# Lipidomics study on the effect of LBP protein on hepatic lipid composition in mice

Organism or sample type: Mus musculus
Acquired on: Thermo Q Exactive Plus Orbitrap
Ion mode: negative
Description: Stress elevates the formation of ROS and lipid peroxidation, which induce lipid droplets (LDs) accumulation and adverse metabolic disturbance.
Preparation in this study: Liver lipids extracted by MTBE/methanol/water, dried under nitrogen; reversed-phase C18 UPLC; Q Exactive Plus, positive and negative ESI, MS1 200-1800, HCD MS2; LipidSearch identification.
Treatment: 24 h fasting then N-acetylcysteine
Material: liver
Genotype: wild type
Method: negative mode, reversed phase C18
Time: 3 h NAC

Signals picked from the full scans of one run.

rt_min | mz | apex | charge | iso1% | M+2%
2.34 | 987.6430 | 2.0e5 | - | - | -
2.34 | 739.5339 | 1.9e5 | 1 | 39 | -
2.34 | 361.1326 | 1.9e5 | - | - | -
2.34 | 321.2435 | 1.1e5 | - | - | -
2.34 | 596.3579 | 1.1e5 | - | - | -
2.34 | 467.1955 | 6.5e4 | - | - | -
2.36 | 451.2873 | 7.6e5 | - | - | -
2.36 | 418.2969 | 3.4e5 | 1 | 38 | -
2.36 | 498.1928 | 2.9e5 | 1 | 29 | -
2.36 | 701.4275 | 2.3e5 | - | - | -
2.36 | 450.2912 | 1.7e5 | - | - | -
2.36 | 469.1889 | 1.5e5 | - | - | -
2.36 | 473.2824 | 1.3e5 | - | - | -
2.36 | 380.1295 | 1.3e5 | - | - | -
2.36 | 437.2714 | 9.9e4 | - | - | -
2.36 | 469.2389 | 7.5e4 | - | - | -
2.36 | 443.3011 | 6.5e4 | - | - | -
2.36 | 366.1250 | 6.2e4 | - | - | -
2.38 | 351.1268 | 9.9e5 | 1 | 17 | -
2.38 | 399.2752 | 2.4e5 | - | - | -
2.38 | 622.3344 | 2.0e5 | 1 | 21 | -
2.38 | 806.4652 | 1.9e5 | 1 | 55 | -
2.38 | 427.2670 | 1.4e5 | - | - | -
2.38 | 451.1999 | 1.3e5 | - | - | -
2.41 | 552.3674 | 9.8e5 | 1 | 27 | -
2.41 | 580.3628 | 4.1e5 | 1 | 37 | -
2.41 | 542.3201 | 2.2e5 | - | - | -
2.41 | 396.1248 | 1.6e5 | 1 | 34 | -
2.41 | 450.1927 | 1.0e5 | - | - | -
2.41 | 339.2152 | 1.0e5 | - | - | -
2.41 | 251.2015 | 8.5e4 | - | - | -
2.41 | 945.5956 | 8.3e4 | - | - | -
2.41 | 208.0644 | 8.0e4 | - | - | -
2.41 | 897.4980 | 7.6e4 | - | - | -
2.41 | 451.1795 | 6.2e4 | - | - | -
2.43 | 715.5335 | 1.1e6 | 1 | 44 | 12
2.43 | 714.5371 | 2.9e5 | - | - | -
2.43 | 504.2726 | 1.6e5 | 1 | 43 | -
2.43 | 389.2458 | 1.1e5 | - | - | -
2.43 | 326.1554 | 7.0e4 | - | - | -
2.45 | 783.5211 | 2.6e5 | 1 | 48 | -
2.45 | 364.2857 | 1.4e5 | 1 | 41 | -
2.45 | 633.4911 | 1.4e5 | 1 | 47 | -
2.45 | 426.3012 | 1.3e5 | - | - | -
2.45 | 269.2486 | 1.3e5 | - | - | -
2.45 | 800.5111 | 1.2e5 | - | - | -
2.45 | 652.3453 | 1.0e5 | 1 | 57 | -
2.45 | 508.2136 | 9.6e4 | - | - | -
2.45 | 275.0858 | 9.2e4 | - | - | -
2.45 | 603.3543 | 8.0e4 | - | - | -
2.45 | 563.3436 | 7.8e4 | - | - | -
2.45 | 461.2732 | 7.8e4 | - | - | -
2.45 | 341.2695 | 7.4e4 | - | - | -
2.47 | 312.2543 | 8.7e5 | 1 | 18 | -
2.47 | 534.2812 | 3.8e5 | 1 | 30 | -
2.47 | 438.3001 | 1.7e5 | 1 | 36 | -
2.47 | 754.4125 | 1.7e5 | 1 | 47 | -
2.47 | 779.5496 | 1.5e5 | 1 | 63 | -
2.47 | 449.1479 | 1.3e5 | - | - | -
2.47 | 618.3971 | 1.1e5 | - | - | -
2.47 | 382.2964 | 1.1e5 | - | - | -
2.47 | 602.2699 | 1.0e5 | - | - | -
2.47 | 772.4589 | 9.2e4 | - | - | -
2.47 | 235.9258 | 9.1e4 | - | - | -
2.47 | 676.3062 | 8.1e4 | - | - | -
2.47 | 596.2526 | 7.8e4 | - | - | -
2.47 | 436.1115 | 7.2e4 | - | - | -
2.47 | 530.2856 | 6.9e4 | - | - | -
2.47 | 778.5524 | 6.8e4 | - | - | -
2.47 | 444.1974 | 6.2e4 | - | - | -
2.47 | 279.0388 | 6.2e4 | - | - | -
2.50 | 446.1401 | 8.3e5 | 1 | 32 | 7
2.50 | 702.3596 | 6.4e5 | 1 | 52 | 11
2.50 | 399.1481 | 4.1e5 | 1 | 24 | -
2.50 | 444.3120 | 3.0e5 | 1 | 29 | -
2.50 | 474.3014 | 2.9e5 | 1 | 39 | -
2.50 | 417.1375 | 2.7e5 | 1 | 31 | -
2.50 | 430.1450 | 2.5e5 | 1 | 40 | -
2.50 | 463.2897 | 2.4e5 | 1 | 41 | -
2.50 | 686.3650 | 1.7e5 | 1 | 45 | -
2.50 | 369.2047 | 1.6e5 | - | - | -
2.50 | 694.4305 | 1.3e5 | 1 | 54 | -
2.50 | 488.1494 | 1.3e5 | 1 | 44 | -
2.50 | 362.1544 | 9.5e4 | - | - | -
2.52 | 1124.3762 | 6.2e4 | - | - | -
2.54 | 492.3095 | 6.7e5 | 1 | 27 | -
2.56 | 347.2590 | 1.1e5 | - | - | -
2.58 | 678.3599 | 5.3e5 | 1 | 49 | 17
2.58 | 464.3145 | 1.5e5 | 1 | 23 | -
2.58 | 378.9183 | 1.4e5 | - | - | -
2.58 | 495.3137 | 1.0e5 | - | - | -
2.58 | 446.9056 | 8.9e4 | - | - | -
2.58 | 304.9138 | 8.7e4 | - | - | -
2.58 | 440.8889 | 7.2e4 | - | - | -
2.58 | 397.1688 | 6.2e4 | - | - | -
2.58 | 445.1300 | 6.1e4 | - | - | -
2.61 | 338.2700 | 7.1e5 | 1 | 21 | -
2.61 | 611.3734 | 4.7e5 | 1 | 29 | -
2.61 | 375.1480 | 3.6e5 | 1 | 21 | -
2.61 | 265.1479 | 3.0e5 | - | - | -
2.61 | 393.1375 | 2.3e5 | - | - | -
2.61 | 659.5071 | 2.1e5 | 1 | 37 | -
2.61 | 662.3647 | 1.7e5 | 1 | 60 | -
2.61 | 393.2526 | 1.5e5 | - | - | -
2.61 | 475.3429 | 1.3e5 | 1 | 32 | -
2.61 | 242.9432 | 1.3e5 | - | - | -
2.61 | 487.3671 | 1.2e5 | - | - | -
2.61 | 396.1156 | 1.1e5 | - | - | -
2.61 | 479.2796 | 1.0e5 | - | - | -
2.61 | 310.9309 | 9.6e4 | - | - | -
2.61 | 316.9476 | 9.3e4 | - | - | -
2.61 | 248.9605 | 8.8e4 | - | - | -
2.61 | 644.3945 | 8.6e4 | - | - | -
2.61 | 352.1710 | 8.3e4 | - | - | -
2.61 | 805.5647 | 7.3e4 | - | - | -
2.61 | 396.1604 | 6.3e4 | - | - | -
2.63 | 638.3652 | 6.0e5 | 1 | 47 | 12
2.63 | 489.3073 | 5.7e5 | 1 | 27 | -
2.63 | 365.2309 | 2.2e5 | - | - | -
2.63 | 402.3012 | 2.0e5 | - | - | -
2.63 | 488.3145 | 1.8e5 | - | - | -
2.63 | 514.3861 | 1.5e5 | 2 | 37 | -
2.63 | 400.2863 | 1.3e5 | - | - | -
2.63 | 412.1114 | 9.5e4 | - | - | -
2.63 | 419.2570 | 7.5e4 | - | - | -
2.63 | 420.1975 | 7.4e4 | - | - | -
2.63 | 256.9549 | 6.8e4 | - | - | -
2.65 | 403.2813 | 7.3e5 | 1 | 26 | -
2.65 | 464.1504 | 3.2e5 | - | - | -
2.65 | 766.3085 | 1.9e5 | - | - | -
2.65 | 772.3246 | 1.6e5 | - | - | -
2.65 | 399.2541 | 1.5e5 | - | - | -
2.65 | 834.2965 | 9.8e4 | - | - | -
2.65 | 345.2049 | 6.8e4 | - | - | -
2.65 | 765.5486 | 6.8e4 | - | - | -
2.65 | 387.1147 | 6.0e4 | - | - | -
2.68 | 277.2171 | 9.7e5 | 1 | 17 | -
2.68 | 642.3629 | 7.2e5 | 1 | 33 | -
2.68 | 497.3960 | 7.1e5 | 1 | 31 | -
2.68 | 406.1450 | 4.1e5 | 1 | 27 | -
2.68 | 394.2574 | 1.7e5 | - | - | -
2.68 | 716.2944 | 1.1e5 | - | - | -
2.68 | 1228.7043 | 1.1e5 | - | - | -
2.68 | 713.2864 | 8.3e4 | - | - | -
2.68 | 338.1971 | 6.4e4 | - | - | -
2.68 | 243.1600 | 6.2e4 | - | - | -
2.70 | 327.2730 | 4.6e5 | - | - | -
2.70 | 682.3408 | 1.7e5 | - | - | -
2.70 | 633.4921 | 1.4e5 | - | - | -
2.70 | 1063.6963 | 1.0e5 | - | - | -
2.70 | 449.3123 | 9.7e4 | - | - | -
2.70 | 227.1285 | 7.8e4 | - | - | -
2.70 | 229.1441 | 7.6e4 | - | - | -
2.72 | 485.3273 | 6.2e5 | 1 | 44 | -
2.72 | 698.3199 | 4.6e5 | 1 | 43 | -
2.72 | 704.3754 | 4.2e5 | - | - | -
2.72 | 558.3331 | 3.5e5 | - | - | -
2.72 | 1615.0879 | 3.3e5 | 1 | 80 | 44
2.72 | 585.3566 | 2.8e5 | - | - | -
2.72 | 568.5996 | 2.5e5 | - | - | -
2.72 | 339.2327 | 2.3e5 | - | - | -
2.72 | 354.1506 | 8.5e4 | - | - | -
2.75 | 1159.7142 | 5.7e5 | 1 | 57 | -
2.75 | 568.1147 | 3.0e5 | 3 | 80 | -
2.75 | 1227.7002 | 2.4e5 | - | - | -
2.75 | 221.1543 | 9.5e4 | - | - | -
2.75 | 556.3406 | 9.1e4 | - | - | -
2.75 | 692.6209 | 7.8e4 | - | - | -
2.75 | 344.1353 | 7.0e4 | - | - | -
2.77 | 378.3012 | 5.3e5 | 1 | 19 | -
2.77 | 475.1634 | 3.9e5 | - | - | -
2.77 | 757.3979 | 3.6e5 | - | - | -
2.77 | 850.5980 | 2.3e5 | - | - | -
2.77 | 560.3318 | 1.3e5 | - | - | -
2.77 | 1221.6835 | 1.0e5 | - | - | -
2.77 | 337.2382 | 7.0e4 | - | - | -
2.79 | 450.3004 | 9.5e5 | 1 | 26 | -
2.79 | 704.3371 | 5.5e5 | 1 | 32 | -
2.79 | 456.1609 | 3.8e5 | 1 | 34 | -
2.79 | 440.3168 | 3.4e5 | 1 | 30 | -
2.79 | 419.3014 | 3.0e5 | - | - | -
2.79 | 323.2591 | 3.0e5 | - | - | -
2.79 | 283.2430 | 2.9e5 | - | - | -
2.79 | 652.3240 | 2.2e5 | - | - | -
2.79 | 497.3307 | 1.4e5 | - | - | -
2.79 | 249.9776 | 1.2e5 | - | - | -
2.81 | 366.3012 | 3.0e5 | - | - | -
2.81 | 1528.0383 | 2.1e5 | - | - | -
2.81 | 445.2400 | 1.3e5 | - | - | -
2.81 | 525.3028 | 9.5e4 | - | - | -
2.81 | 377.2728 | 7.8e4 | - | - | -
2.84 | 738.3964 | 9.9e5 | 1 | 68 | 19
2.84 | 472.1557 | 9.9e5 | 1 | 38 | -
2.84 | 373.2383 | 2.5e5 | - | - | -
2.84 | 215.1285 | 2.0e5 | - | - | -
2.84 | 446.1325 | 1.7e5 | - | - | -
2.84 | 614.3595 | 1.5e5 | - | - | -
2.86 | 425.1641 | 5.5e5 | 1 | 31 | -
2.86 | 443.1534 | 4.9e5 | 1 | 29 | -
2.86 | 1071.6618 | 4.0e5 | 1 | 75 | -
2.86 | 579.2274 | 2.5e5 | - | - | -
2.86 | 480.3847 | 2.3e5 | - | - | -
2.86 | 564.2717 | 2.3e5 | - | - | -
2.86 | 975.6426 | 1.8e5 | - | - | -
2.86 | 285.2432 | 1.8e5 | - | - | -
2.86 | 503.1123 | 1.6e5 | - | - | -
2.86 | 502.1142 | 1.3e5 | - | - | -
2.86 | 293.2122 | 8.7e4 | - | - | -
2.88 | 298.2467 | 5.1e5 | - | - | -
2.88 | 416.3168 | 3.4e5 | 1 | 40 | -
2.88 | 1484.9888 | 2.9e5 | 1 | 76 | -
2.88 | 563.2331 | 2.4e5 | - | - | -
2.88 | 660.3742 | 2.3e5 | - | - | -
2.88 | 505.1137 | 2.1e5 | - | - | -
2.88 | 752.3962 | 1.4e5 | - | - | -
2.91 | 283.2641 | 9.7e5 | 1 | 25 | -
2.91 | 724.3792 | 5.5e5 | 1 | 37 | -
2.91 | 610.2684 | 5.1e5 | 1 | 40 | -
2.91 | 632.3434 | 4.1e5 | - | - | -
2.91 | 1464.9252 | 1.9e5 | - | - | -
2.91 | 285.2069 | 1.4e5 | - | - | -
2.91 | 1113.5653 | 9.2e4 | - | - | -
2.93 | 621.2387 | 3.5e5 | 1 | 43 | -
2.93 | 1442.9418 | 3.0e5 | 1 | 58 | -
2.93 | 299.2591 | 2.0e5 | - | - | -
2.93 | 479.6351 | 1.1e5 | - | - | -
2.95 | 983.6096 | 9.8e5 | 1 | 57 | -
2.95 | 327.1269 | 2.8e5 | - | - | -
2.95 | 1045.5801 | 1.5e5 | - | - | -
2.95 | 327.2446 | 1.4e5 | - | - | -
2.95 | 987.6434 | 1.1e5 | - | - | -
2.97 | 565.2885 | 2.6e5 | - | - | -
2.97 | 1119.5856 | 1.2e5 | - | - | -
3.00 | 427.2869 | 4.7e5 | 1 | 29 | -
3.00 | 609.4924 | 4.0e5 | 1 | 28 | -
3.00 | 730.3914 | 3.9e5 | 1 | 68 | -
3.00 | 1051.5970 | 3.0e5 | 1 | 48 | -
3.00 | 538.2689 | 1.6e5 | - | - | -
3.00 | 413.2717 | 1.2e5 | - | - | -
3.00 | 207.0659 | 6.7e4 | - | - | -
3.02 | 455.2105 | 8.4e5 | 1 | 30 | -
3.02 | 543.3349 | 5.8e5 | 1 | 36 | -
3.02 | 340.2855 | 4.9e5 | - | - | -
3.02 | 661.5237 | 4.4e5 | 1 | 54 | -
3.02 | 391.2620 | 3.8e5 | - | - | -
3.02 | 516.3228 | 3.6e5 | - | - | -
3.02 | 634.5121 | 3.5e5 | - | - | -
3.02 | 469.3166 | 2.1e5 | - | - | -
3.02 | 427.2000 | 1.5e5 | - | - | -
3.02 | 631.4736 | 1.4e5 | - | - | -
3.02 | 455.1919 | 1.3e5 | - | - | -
3.02 | 484.2129 | 1.2e5 | - | - | -
3.02 | 596.2790 | 1.2e5 | - | - | -
3.02 | 809.4377 | 9.3e4 | - | - | -
3.04 | 616.2854 | 8.1e5 | 1 | 33 | -
3.04 | 401.1639 | 7.2e5 | 1 | 20 | -
3.04 | 454.2033 | 6.1e5 | - | - | -
3.04 | 678.2555 | 4.3e5 | 1 | 33 | -
3.04 | 428.1866 | 2.7e5 | - | - | -
3.04 | 401.2906 | 2.2e5 | - | - | -
3.04 | 578.3468 | 2.0e5 | - | - | -
3.04 | 787.4269 | 1.5e5 | - | - | -
3.04 | 470.1979 | 1.4e5 | - | - | -
3.04 | 479.1130 | 1.4e5 | - | - | -
3.04 | 427.2707 | 1.4e5 | - | - | -
3.04 | 722.4636 | 1.3e5 | - | - | -
3.04 | 632.2585 | 1.3e5 | - | - | -
3.04 | 395.2205 | 1.2e5 | - | - | -
3.04 | 537.3220 | 1.1e5 | - | - | -
3.04 | 700.2437 | 1.0e5 | - | - | -
3.04 | 465.2071 | 9.4e4 | - | - | -
3.04 | 428.2713 | 9.0e4 | - | - | -
3.04 | 784.4291 | 8.9e4 | - | - | -
3.04 | 574.3143 | 8.4e4 | - | - | -
3.04 | 547.3493 | 7.1e4 | - | - | -
3.04 | 239.1287 | 7.1e4 | - | - | -
3.04 | 786.4290 | 6.9e4 | - | - | -
3.06 | 684.2727 | 4.1e5 | - | - | -
3.06 | 419.1533 | 3.7e5 | - | - | -
3.06 | 370.2962 | 3.2e5 | - | - | -
3.06 | 481.1129 | 2.6e5 | - | - | -
3.06 | 690.3959 | 2.5e5 | - | - | -
3.06 | 752.2596 | 2.2e5 | - | - | -
3.06 | 500.2075 | 2.1e5 | - | - | -
3.06 | 691.3984 | 1.8e5 | - | - | -
3.06 | 746.2430 | 1.8e5 | - | - | -
3.06 | 660.5277 | 1.5e5 | - | - | -
3.06 | 814.2303 | 1.3e5 | 1 | 37 | -
3.06 | 473.2824 | 8.3e4 | - | - | -
3.06 | 503.3220 | 6.6e4 | - | - | -
3.09 | 512.3056 | 2.0e5 | - | - | -
3.09 | 433.1912 | 1.8e5 | - | - | -
3.09 | 659.5268 | 1.6e5 | - | - | -
3.09 | 478.1138 | 1.4e5 | - | - | -
3.09 | 375.2748 | 1.1e5 | - | - | -
3.09 | 398.1764 | 1.1e5 | - | - | -
3.09 | 439.2087 | 1.1e5 | - | - | -
3.09 | 552.3671 | 9.8e4 | - | - | -
3.09 | 596.3579 | 8.6e4 | - | - | -
3.09 | 457.3172 | 7.8e4 | - | - | -
3.09 | 378.3013 | 7.7e4 | - | - | -
3.09 | 291.0409 | 7.1e4 | - | - | -
3.09 | 221.1179 | 6.2e4 | - | - | -
3.11 | 792.4467 | 4.6e5 | 1 | 56 | 21
3.11 | 366.3011 | 4.0e5 | 1 | 32 | -
3.11 | 607.4739 | 3.8e5 | 1 | 35 | -
3.11 | 451.1639 | 3.7e5 | 1 | 27 | 33
3.11 | 253.2171 | 2.7e5 | - | - | -
3.11 | 656.3753 | 2.1e5 | 1 | 51 | -
3.11 | 349.2385 | 1.7e5 | - | - | -
3.11 | 1384.0698 | 1.5e5 | 1 | 91 | -
3.11 | 704.3371 | 1.3e5 | - | - | -
3.11 | 704.3967 | 1.3e5 | - | - | -
3.11 | 475.1147 | 1.3e5 | - | - | -
3.11 | 1410.0878 | 1.1e5 | 1 | 88 | -
3.11 | 476.3170 | 1.0e5 | - | - | -
3.11 | 485.2007 | 9.8e4 | - | - | -
3.11 | 691.5332 | 9.4e4 | - | - | -
3.11 | 515.1898 | 9.2e4 | - | - | -
3.11 | 477.1134 | 8.4e4 | - | - | -
3.11 | 417.2136 | 8.3e4 | - | - | -
3.11 | 508.2133 | 7.9e4 | - | - | -
3.13 | 351.2540 | 6.8e5 | 1 | 22 | -
3.13 | 734.5246 | 4.0e5 | - | - | -
3.13 | 412.1924 | 2.4e5 | - | - | -
3.13 | 494.1605 | 2.1e5 | - | - | -
3.13 | 558.3106 | 1.7e5 | - | - | -
3.13 | 752.5115 | 1.4e5 | - | - | -
3.13 | 471.1454 | 1.2e5 | - | - | -
3.13 | 445.2802 | 1.1e5 | - | - | -
3.13 | 406.1628 | 8.9e4 | - | - | -
3.13 | 1409.0899 | 6.6e4 | - | - | -
3.13 | 882.2177 | 6.3e4 | - | - | -
3.15 | 371.2204 | 2.9e5 | - | - | -
3.15 | 398.1402 | 1.8e5 | - | - | -
3.15 | 443.3011 | 1.6e5 | - | - | -
3.15 | 432.1608 | 1.5e5 | - | - | -
3.15 | 438.1265 | 1.1e5 | - | - | -
3.15 | 511.3459 | 1.0e5 | - | - | -
3.15 | 501.1782 | 1.0e5 | - | - | -
3.15 | 483.1145 | 8.8e4 | - | - | -
3.15 | 633.4885 | 7.7e4 | - | - | -
3.18 | 732.4070 | 5.7e5 | 1 | 49 | -
3.18 | 750.4744 | 3.2e5 | 1 | 47 | -
3.18 | 778.5270 | 1.8e5 | - | - | -
3.18 | 818.4613 | 1.6e5 | 1 | 55 | -
3.18 | 422.1323 | 1.3e5 | - | - | -
3.18 | 777.5272 | 6.2e4 | - | - | -
3.18 | 1437.1049 | 6.2e4 | - | - | -
3.20 | 453.3029 | 1.7e5 | - | - | -
3.20 | 438.2079 | 1.4e5 | - | - | -
3.20 | 804.5421 | 1.1e5 | - | - | -
3.20 | 217.0143 | 6.1e4 | - | - | -
3.22 | 718.5686 | 8.8e5 | - | - | -
3.22 | 682.3910 | 7.8e5 | 1 | 57 | 16
3.22 | 708.4065 | 3.2e5 | - | - | -
3.22 | 666.3970 | 2.3e5 | 1 | 56 | -
3.22 | 437.2896 | 1.9e5 | - | - | -
3.22 | 516.1812 | 1.9e5 | 1 | 36 | -
3.22 | 776.4889 | 1.1e5 | - | - | -
3.24 | 760.5402 | 3.1e5 | - | - | -
3.24 | 786.5558 | 2.3e5 | - | - | -
3.24 | 477.1789 | 1.3e5 | - | - | -
3.24 | 459.2963 | 1.3e5 | - | - | -
3.24 | 410.2360 | 9.9e4 | - | - | -
3.24 | 338.1973 | 9.1e4 | - | - | -
3.24 | 515.3226 | 9.0e4 | - | - | -
3.24 | 481.2067 | 7.2e4 | - | - | -
3.24 | 520.1764 | 7.0e4 | - | - | -
3.24 | 820.2472 | 6.8e4 | - | - | -
3.27 | 554.3828 | 6.7e5 | 1 | 33 | -
3.27 | 475.2884 | 2.7e5 | - | - | -
3.27 | 394.8914 | 1.7e5 | - | - | -
3.27 | 285.2434 | 1.6e5 | - | - | -
3.27 | 608.3191 | 1.5e5 | - | - | -
3.27 | 471.2545 | 1.4e5 | - | - | -
3.27 | 381.2258 | 1.3e5 | - | - | -
3.27 | 221.1543 | 1.2e5 | - | - | -
3.27 | 1017.6899 | 1.1e5 | 1 | 93 | -
3.27 | 456.1141 | 1.0e5 | - | - | -
3.27 | 429.2832 | 8.0e4 | - | - | -
3.27 | 511.3043 | 7.8e4 | - | - | -
3.27 | 718.3531 | 7.3e4 | - | - | -
3.27 | 745.5801 | 6.8e4 | - | - | -
3.27 | 527.3213 | 6.6e4 | - | - | -
3.29 | 377.1637 | 8.3e5 | 1 | 22 | -
3.29 | 255.2327 | 6.4e5 | 1 | 18 | -
3.29 | 232.9309 | 6.2e5 | 1 | 19 | -
3.29 | 524.2998 | 3.7e5 | 1 | 25 | -
3.29 | 310.9309 | 3.3e5 | - | - | -
3.29 | 455.2824 | 2.9e5 | - | - | -
3.29 | 395.1531 | 2.9e5 | 1 | 34 | -
3.29 | 229.9369 | 2.6e5 | - | - | -
3.29 | 311.1686 | 2.5e5 | - | - | -
3.29 | 383.2801 | 2.3e5 | - | - | -
3.29 | 435.2880 | 2.2e5 | - | - | -
3.29 | 384.9354 | 2.2e5 | - | - | -
3.29 | 377.2727 | 2.2e5 | - | - | -
3.29 | 399.2754 | 2.0e5 | - | - | -
3.29 | 501.2817 | 1.8e5 | - | - | -
